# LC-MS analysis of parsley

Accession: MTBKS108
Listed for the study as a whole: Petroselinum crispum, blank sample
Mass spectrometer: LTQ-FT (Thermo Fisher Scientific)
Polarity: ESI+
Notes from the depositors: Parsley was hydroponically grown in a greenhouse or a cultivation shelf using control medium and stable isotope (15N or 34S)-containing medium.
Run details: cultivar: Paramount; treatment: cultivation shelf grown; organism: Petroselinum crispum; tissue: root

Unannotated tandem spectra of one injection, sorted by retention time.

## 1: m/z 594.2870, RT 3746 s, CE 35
mz = [576.2493, 562.5178, 561.4282, 558.1396, 530.1727, 465.1693, 447.3574, 429.2928, 404.2269, 401.3425, 316.3129, 306.2440, 305.2923, 302.2206, 289.0739, 273.2483, 243.1560, 207.0671]
height = [68, 7, 8, 4, 3, 11, 100, 46, 5, 4, 6, 11, 10, 5, 3, 4, 6, 7]

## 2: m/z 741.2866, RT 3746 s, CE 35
mz = [723.3889, 722.3962, 665.2545, 612.4488, 611.8472, 594.3072, 550.3862, 491.4330, 378.2162, 334.2494]
height = [8, 5, 4, 100, 36, 15, 5, 6, 6, 3]

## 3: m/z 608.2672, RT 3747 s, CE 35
mz = [590.2532, 572.4135, 564.4431, 533.3613, 505.2726, 489.3764, 487.3356, 461.3682, 430.3234, 376.3942, 358.2715, 301.2769]
height = [27, 4, 18, 100, 5, 8, 3, 19, 14, 6, 8, 8]

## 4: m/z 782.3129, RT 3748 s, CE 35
mz = [764.3140, 707.3375, 653.3190, 635.3694, 584.2265, 578.3566, 509.3528, 455.3161, 377.2466, 327.2225]
height = [5, 3, 100, 8, 6, 6, 4, 7, 4, 11]

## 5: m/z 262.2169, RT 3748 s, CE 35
mz = [245.1929, 244.2571, 234.2378, 233.1699, 220.1833, 219.2100, 218.1478, 207.1395, 206.1669, 178.0898, 164.1240, 150.0983, 138.1006, 137.0898, 136.0594, 123.9580, 121.9951, 109.0164, 95.9643, 94.9216, 93.9389, 83.9814]
height = [7, 16, 49, 9, 11, 6, 12, 23, 100, 6, 10, 21, 12, 4, 23, 13, 8, 6, 10, 6, 5, 25]

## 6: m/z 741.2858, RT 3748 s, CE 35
mz = [723.2802, 722.2199, 612.2928, 611.4171, 594.2763, 593.5793, 550.3939, 491.3476, 378.2144]
height = [7, 4, 100, 8, 12, 3, 7, 4, 4]

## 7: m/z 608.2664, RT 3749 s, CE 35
mz = [590.4186, 572.4706, 564.4805, 562.4386, 533.2776, 515.2331, 505.4586, 489.3854, 461.4129, 430.3213, 376.3387, 358.2815, 318.2987, 301.2116, 272.1135, 271.1489]
height = [18, 4, 17, 3, 100, 4, 7, 5, 20, 13, 7, 7, 4, 12, 3, 3]

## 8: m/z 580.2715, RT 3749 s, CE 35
mz = [570.4846, 562.2097, 524.4593, 518.3737, 505.2778, 491.4100, 473.3167, 452.2377, 451.1241, 433.2540, 426.4075, 415.4258, 414.7262, 404.2437, 316.2533, 273.2320, 241.1620, 193.0148]
height = [3, 100, 21, 4, 6, 4, 10, 5, 5, 33, 53, 24, 6, 15, 8, 6, 4, 6]

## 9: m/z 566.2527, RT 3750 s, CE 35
mz = [548.2893, 530.3961, 504.5089, 491.3707, 473.4198, 437.2892, 419.3103, 404.3397, 401.2925, 316.2783, 275.2033, 274.1753, 273.1468, 241.2047, 233.1687, 179.1075]
height = [100, 3, 3, 3, 14, 5, 25, 18, 21, 10, 8, 6, 9, 4, 4, 7]

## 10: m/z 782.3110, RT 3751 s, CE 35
mz = [764.3557, 653.3436, 635.3220, 584.2783, 578.2900, 509.4067, 455.2776, 327.2164]
height = [4, 100, 7, 7, 5, 4, 8, 12]

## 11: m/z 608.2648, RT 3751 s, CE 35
mz = [590.2947, 572.4018, 564.4307, 533.3624, 515.3503, 505.3090, 489.3568, 470.3011, 461.3136, 430.2700, 376.3270, 358.1798, 318.2399, 301.3359, 272.0605, 271.1805, 245.1204]
height = [20, 7, 21, 100, 3, 6, 6, 4, 19, 12, 7, 8, 5, 8, 3, 3, 4]

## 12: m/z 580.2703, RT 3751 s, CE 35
mz = [570.5460, 562.4692, 561.7717, 544.5413, 524.4683, 518.4755, 505.3120, 491.2255, 473.2988, 452.3186, 451.2040, 433.3156, 426.3556, 415.3874, 404.3306, 316.2846, 288.2221, 275.2718, 273.2002, 233.0658, 229.1140, 193.0807]
height = [3, 100, 35, 6, 26, 5, 4, 4, 12, 6, 7, 29, 35, 30, 20, 10, 6, 6, 4, 3, 3, 8]

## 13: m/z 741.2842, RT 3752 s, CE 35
mz = [723.3511, 612.2148, 594.3382, 550.4310, 491.3343, 378.1192]
height = [4, 100, 11, 5, 4, 4]

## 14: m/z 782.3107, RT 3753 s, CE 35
mz = [764.3137, 653.3683, 635.3776, 584.2734, 578.3676, 509.3433, 455.3141, 327.2371]
height = [5, 100, 7, 7, 5, 4, 8, 13]

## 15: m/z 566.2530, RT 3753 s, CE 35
mz = [549.3672, 548.2474, 530.3241, 504.3655, 491.3012, 473.2988, 437.0837, 419.2651, 404.2870, 401.2905, 316.2397, 275.2120, 274.1472, 273.1813, 241.1312, 233.0230, 215.0291, 179.0688]
height = [7, 100, 3, 4, 4, 13, 7, 27, 16, 21, 10, 7, 7, 7, 3, 5, 3, 8]

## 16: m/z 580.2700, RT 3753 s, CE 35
mz = [562.3852, 561.7836, 544.3143, 534.1649, 524.5027, 518.4546, 505.3300, 491.4550, 473.2637, 452.2228, 451.0796, 433.3348, 426.4271, 418.3560, 415.3138, 404.3539, 316.2813, 288.2101, 275.1960, 273.1993, 232.9684, 192.9541]
height = [100, 35, 3, 4, 23, 4, 6, 4, 20, 7, 8, 44, 20, 3, 33, 20, 7, 4, 5, 5, 3, 7]

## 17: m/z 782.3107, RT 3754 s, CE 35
mz = [765.3964, 655.3505, 654.4017, 653.5495, 636.4874, 635.8076, 586.4188, 585.2878, 579.2844, 510.3413, 457.3514, 456.2552, 455.2275, 329.3005, 328.2419, 327.2252]
height = [5, 33, 100, 27, 6, 3, 3, 7, 5, 4, 3, 6, 4, 3, 9, 11]

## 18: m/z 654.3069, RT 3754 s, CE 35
mz = [644.9523, 636.3217, 618.3271, 579.4268, 578.1241, 525.2914, 507.4482, 489.1841, 475.4042, 419.3288, 401.2385, 373.2411, 364.3224, 362.2932, 316.3000, 298.1873, 275.1784, 273.2231, 271.0920, 218.0988, 215.1699, 200.1039]
height = [9, 100, 8, 5, 5, 5, 36, 4, 6, 56, 39, 5, 8, 29, 16, 4, 9, 23, 5, 28, 8, 31]

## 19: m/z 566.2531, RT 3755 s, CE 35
mz = [548.2416, 530.3403, 520.2495, 504.3436, 491.4044, 473.2895, 437.2269, 419.2720, 404.2949, 401.2759, 316.2358, 275.1920, 274.1268, 273.1780, 241.2784, 233.0145, 215.1004, 178.9893]
height = [100, 3, 4, 5, 4, 16, 5, 29, 18, 23, 10, 9, 8, 9, 3, 6, 3, 8]

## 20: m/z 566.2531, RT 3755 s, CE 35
mz = [548.2999, 504.3035, 491.2967, 473.2977, 437.1549, 419.2844, 404.3492, 401.2855, 316.2624, 275.2249, 274.1826, 273.2271, 241.1870, 233.1695, 179.0721]
height = [100, 3, 4, 15, 6, 25, 16, 23, 11, 9, 7, 8, 3, 4, 7]

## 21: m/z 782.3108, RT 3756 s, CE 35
mz = [765.3793, 655.4561, 654.3870, 653.5720, 637.3601, 636.3991, 586.3348, 585.3023, 579.2877, 510.3187, 456.3571, 455.3416, 328.1935, 327.2487]
height = [6, 43, 100, 26, 4, 9, 3, 9, 5, 5, 7, 6, 9, 13]

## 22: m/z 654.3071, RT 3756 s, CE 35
mz = [636.3551, 635.7217, 618.3444, 579.5645, 561.3211, 525.0476, 507.4011, 447.4772, 419.3179, 401.2939, 396.0771, 373.2769, 364.2439, 362.1998, 316.2921, 298.1792, 275.1682, 273.1515, 263.2199, 262.2763, 218.1629, 200.0701]
height = [100, 11, 4, 9, 5, 5, 38, 4, 31, 33, 5, 9, 6, 17, 16, 4, 16, 23, 4, 6, 22, 18]

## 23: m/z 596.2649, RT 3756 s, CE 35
mz = [578.3665, 577.3753, 564.3708, 563.7488, 521.3447, 467.2365, 449.3176, 417.1880, 381.2736]
height = [15, 4, 100, 13, 5, 15, 12, 7, 23]

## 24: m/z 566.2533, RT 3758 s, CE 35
mz = [548.2430, 530.3900, 520.2365, 504.4296, 491.3185, 473.3420, 437.0310, 419.2806, 404.2380, 401.2828, 316.2172, 275.2562, 274.1151, 273.1556, 241.0959, 233.0609, 179.0054]
height = [100, 4, 4, 4, 5, 16, 6, 28, 19, 22, 10, 10, 6, 10, 4, 4, 8]

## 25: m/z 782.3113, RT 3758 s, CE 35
mz = [765.4167, 655.3471, 654.3925, 653.5328, 637.4714, 636.4023, 585.2610, 579.3701, 510.2699, 456.3141, 455.2672, 328.1965, 327.2235]
height = [4, 39, 100, 24, 4, 8, 9, 5, 4, 6, 4, 8, 12]

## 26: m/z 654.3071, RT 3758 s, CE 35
mz = [644.7564, 636.3156, 618.3544, 579.5355, 543.4639, 525.2798, 507.3489, 491.8647, 475.4165, 419.2927, 401.1793, 396.3943, 373.3411, 362.3247, 316.2010, 298.3408, 275.1491, 273.1875, 262.1477, 241.2348, 218.1604, 200.0527]
height = [4, 100, 9, 5, 4, 5, 51, 5, 5, 34, 26, 5, 4, 13, 9, 4, 12, 13, 4, 5, 21, 16]

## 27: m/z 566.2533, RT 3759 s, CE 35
mz = [550.3116, 549.2856, 531.3383, 474.3320, 439.2791, 438.1057, 421.2956, 420.2733, 419.2405, 405.3055, 404.3838, 403.2717, 402.2971, 401.4574, 317.2128, 316.1962, 276.1779, 275.1651, 274.1398, 273.1748, 233.1045, 179.0561]
height = [30, 100, 4, 12, 5, 6, 10, 20, 6, 12, 6, 6, 16, 5, 6, 4, 6, 8, 9, 5, 4, 6]

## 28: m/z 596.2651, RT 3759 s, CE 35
mz = [578.4064, 577.7549, 564.2338, 521.2507, 467.2332, 449.3122, 435.2151, 417.2295, 381.3190]
height = [16, 7, 100, 6, 15, 12, 6, 7, 31]

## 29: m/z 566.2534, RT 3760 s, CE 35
mz = [548.2698, 530.3286, 520.3196, 504.4706, 491.3354, 490.4214, 473.3000, 437.2056, 419.2673, 404.2990, 401.2672, 316.2401, 275.2767, 274.1451, 273.1555, 271.2092, 241.2618, 233.1253, 215.0444, 178.9881]
height = [100, 3, 4, 3, 5, 4, 15, 6, 31, 17, 22, 10, 9, 7, 9, 3, 4, 5, 3, 8]

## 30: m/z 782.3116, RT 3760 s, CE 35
mz = [764.3402, 654.4330, 653.3597, 635.3344, 584.3005, 578.2632, 509.3776, 455.2947, 327.2379]
height = [5, 22, 100, 7, 9, 6, 4, 8, 14]

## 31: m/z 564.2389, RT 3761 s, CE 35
mz = [547.2477, 546.3494, 545.5093, 502.4169, 489.2507, 488.5540, 466.3337, 461.3767, 454.3293, 435.3267, 416.7250, 386.3872]
height = [28, 50, 6, 8, 100, 6, 3, 12, 4, 10, 3, 9]

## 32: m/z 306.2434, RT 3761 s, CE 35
mz = [166.0419]
height = [100]

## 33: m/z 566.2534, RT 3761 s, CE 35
mz = [550.2722, 549.2675, 492.3355, 475.3588, 474.3257, 439.2627, 438.1753, 421.3252, 420.2280, 419.2460, 406.3771, 405.2895, 404.3009, 403.3172, 402.3278, 401.2122, 317.2108, 276.2320, 275.1295, 274.1277, 273.2958, 179.0726]
height = [38, 100, 4, 4, 11, 6, 5, 16, 21, 5, 4, 14, 5, 8, 16, 4, 7, 6, 8, 11, 4, 5]

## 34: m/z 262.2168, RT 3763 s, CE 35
mz = [244.2703, 234.2195, 233.1079, 220.2750, 219.2247, 218.2159, 206.1277, 178.1423, 164.0993, 150.0533, 138.0759, 136.0820, 123.9614, 123.0111, 121.9801, 109.9657, 109.0626, 106.9956, 95.9891, 94.9340, 92.9832, 80.9707]
height = [25, 69, 25, 13, 6, 11, 100, 5, 12, 19, 8, 26, 18, 4, 12, 7, 7, 4, 19, 9, 4, 5]

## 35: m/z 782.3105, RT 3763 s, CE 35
mz = [764.4124, 654.4054, 653.3483, 636.4643, 635.3417, 584.2791, 578.3111, 509.3929, 455.2512, 328.2996, 327.2008]
height = [6, 31, 100, 3, 9, 11, 4, 4, 9, 4, 16]

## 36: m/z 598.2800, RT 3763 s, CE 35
mz = [580.3279, 566.3143, 548.3465, 523.3061, 469.2885, 451.2546, 437.3604, 366.2017, 323.2781, 291.3084]
height = [12, 13, 16, 10, 100, 17, 9, 12, 8, 6]

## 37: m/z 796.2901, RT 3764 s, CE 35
mz = [778.3378, 721.3658, 703.4474, 667.2775, 649.2905, 592.2922, 574.2695, 564.2791, 489.2959]
height = [21, 14, 3, 100, 31, 16, 12, 4, 3]

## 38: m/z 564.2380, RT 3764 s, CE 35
mz = [547.2552, 546.3990, 545.7758, 502.2122, 489.3053, 461.2971, 454.4004, 435.3786, 417.3098, 386.3358, 234.0909]
height = [26, 39, 12, 6, 100, 12, 3, 12, 3, 8, 3]

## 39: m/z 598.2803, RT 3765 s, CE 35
mz = [580.3382, 566.2709, 548.3733, 523.3185, 469.2596, 451.3096, 437.2228, 366.1927, 323.2510, 291.1750]
height = [10, 9, 15, 9, 100, 12, 8, 10, 8, 4]

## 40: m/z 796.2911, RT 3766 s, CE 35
mz = [778.3653, 721.2218, 667.2227, 649.3155, 592.3175, 574.2197, 291.1949]
height = [20, 18, 100, 31, 19, 15, 3]

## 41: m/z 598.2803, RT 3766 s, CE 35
mz = [581.3923, 580.2884, 567.3221, 566.2701, 549.3347, 548.2955, 524.3759, 523.3149, 470.3420, 469.2835, 452.2825, 451.2980, 438.3525, 437.2325, 367.2312, 366.1766, 323.2225, 291.1919]
height = [7, 9, 7, 9, 8, 14, 5, 10, 52, 100, 5, 8, 4, 7, 7, 11, 9, 3]

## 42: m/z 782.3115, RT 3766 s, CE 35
mz = [765.4296, 764.3554, 654.3859, 653.3893, 635.3054, 584.1699, 578.3132, 509.2652, 506.2751, 488.2589, 455.2502, 377.2650, 328.2862, 327.2101]
height = [3, 7, 43, 100, 8, 12, 5, 5, 3, 3, 9, 4, 4, 15]

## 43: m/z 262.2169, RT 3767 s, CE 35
mz = [244.1683, 234.1937, 233.0741, 220.2594, 218.1505, 206.2377, 178.1801, 164.1126, 163.0181, 150.0470, 138.0213, 136.0455, 124.0059, 122.0143, 121.0029, 109.0611, 95.9720, 95.0219, 92.9285, 83.9400, 82.9510, 80.8985]
height = [16, 61, 20, 10, 7, 73, 5, 9, 5, 14, 5, 18, 13, 9, 5, 6, 12, 7, 4, 100, 4, 4]

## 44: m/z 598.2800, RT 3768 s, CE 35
mz = [580.2922, 566.3647, 548.4053, 523.3723, 469.2302, 451.3327, 437.3021, 366.2874, 323.2586, 291.2349]
height = [8, 9, 14, 9, 100, 9, 9, 9, 8, 3]

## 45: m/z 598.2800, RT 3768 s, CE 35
mz = [581.2744, 580.2095, 567.2646, 566.2393, 549.3784, 548.2748, 524.3765, 523.3046, 470.2742, 469.2674, 452.4378, 451.3435, 438.2724, 437.2308, 367.2577, 366.2069, 324.2963, 323.2139]
height = [7, 9, 5, 8, 8, 12, 4, 7, 48, 100, 5, 6, 4, 7, 6, 11, 3, 7]

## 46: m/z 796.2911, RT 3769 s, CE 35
mz = [778.3979, 721.3562, 720.6541, 703.3553, 667.2571, 649.3105, 592.3249, 574.3364]
height = [24, 14, 4, 5, 100, 30, 14, 13]

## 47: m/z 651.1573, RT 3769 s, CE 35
mz = [565.1744, 519.1430, 475.2581, 433.1252, 403.2410, 271.1277]
height = [5, 64, 4, 5, 3, 100]

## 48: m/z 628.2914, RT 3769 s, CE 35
mz = [610.4301, 596.2177, 578.3022, 564.2225, 467.3054]
height = [4, 100, 3, 26, 18]

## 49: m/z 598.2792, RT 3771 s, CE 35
mz = [581.3710, 580.2706, 567.2476, 566.2552, 549.3990, 548.2800, 524.4089, 523.3076, 470.2763, 469.3031, 452.3735, 451.3055, 438.3755, 437.2610, 367.2212, 366.2322, 323.2335]
height = [6, 9, 4, 9, 7, 13, 4, 8, 36, 100, 4, 7, 3, 8, 5, 10, 7]

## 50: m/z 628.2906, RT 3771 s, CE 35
mz = [596.2139, 564.3181, 467.3817, 435.2610]
height = [100, 30, 12, 3]

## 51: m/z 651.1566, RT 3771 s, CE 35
mz = [565.1876, 519.2057, 475.2396, 433.1612, 271.0707]
height = [7, 71, 4, 6, 100]

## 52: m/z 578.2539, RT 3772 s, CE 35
mz = [560.4259, 559.7209, 516.4669, 503.3073, 485.3208, 450.2182, 449.2081, 431.2227, 416.3607, 413.3281, 403.4879, 331.2826, 328.2744, 310.2123, 303.1851, 294.3174, 288.2504, 287.1350, 285.1600, 274.1338, 234.0633, 177.0811]
height = [100, 22, 9, 13, 25, 8, 16, 43, 21, 61, 8, 6, 9, 6, 6, 5, 7, 35, 53, 16, 6, 26]

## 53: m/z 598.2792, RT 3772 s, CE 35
mz = [582.3294, 581.2344, 568.2983, 567.2318, 550.3956, 549.2734, 525.3908, 524.3934, 471.3439, 470.3203, 469.4321, 453.4340, 452.4376, 439.3276, 438.2595, 368.2996, 367.2809, 366.1645, 325.2664, 324.2638, 323.2859]
height = [13, 11, 9, 10, 13, 18, 8, 10, 71, 100, 34, 7, 9, 7, 7, 9, 10, 4, 5, 6, 4]

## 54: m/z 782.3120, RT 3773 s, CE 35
mz = [764.4625, 653.3617, 635.3185, 584.3093, 578.2833, 509.3990, 455.3402, 327.2787]
height = [4, 100, 16, 4, 7, 3, 5, 9]

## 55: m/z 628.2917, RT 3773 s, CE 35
mz = [596.1977, 564.2311, 467.3425, 435.2482]
height = [100, 34, 12, 4]

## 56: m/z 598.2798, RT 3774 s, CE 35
mz = [582.3898, 581.2842, 568.1838, 567.2253, 550.3219, 549.2891, 525.4271, 524.3337, 471.3251, 470.2742, 469.2546, 453.3671, 452.3256, 451.4896, 439.3488, 438.2996, 437.2553, 368.2623, 367.2349, 366.2023, 324.3030, 323.1808]
height = [9, 14, 7, 9, 13, 15, 8, 9, 60, 100, 27, 8, 8, 3, 4, 9, 4, 8, 8, 4, 6, 4]

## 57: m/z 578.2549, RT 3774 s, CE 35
mz = [560.4783, 559.8760, 542.3654, 516.3235, 503.2224, 485.3315, 450.2070, 449.1927, 431.3201, 416.4059, 414.2432, 413.2822, 402.4639, 398.3627, 328.2574, 314.1763, 303.1965, 288.3060, 287.2004, 285.1653, 274.0905, 177.0694]
height = [100, 29, 10, 10, 7, 28, 18, 20, 44, 17, 8, 65, 6, 6, 9, 17, 7, 10, 44, 61, 11, 24]

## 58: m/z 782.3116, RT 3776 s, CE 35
mz = [764.2593, 707.4179, 653.3190, 635.3445, 584.2379, 578.3743, 455.3360, 327.2242]
height = [3, 3, 100, 18, 3, 8, 4, 7]

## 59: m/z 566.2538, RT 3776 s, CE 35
mz = [549.2695, 548.2493, 491.2400, 473.2950, 437.1536, 420.2672, 419.2737, 404.2587, 402.2930, 401.2711, 388.3090, 316.3030, 275.1711, 274.1211, 273.1798, 241.2855, 233.1139, 179.0695]
height = [17, 100, 5, 12, 7, 6, 26, 16, 4, 22, 5, 10, 9, 8, 7, 4, 5, 7]

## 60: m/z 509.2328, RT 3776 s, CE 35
mz = [491.2507, 473.3281, 463.2681, 447.3245, 445.3290, 404.2419, 386.2743, 362.2823, 358.3310, 316.2410, 292.1716, 275.1323, 251.1220, 241.1728, 217.1731]
height = [100, 4, 9, 4, 5, 26, 3, 8, 3, 5, 6, 20, 3, 9, 18]
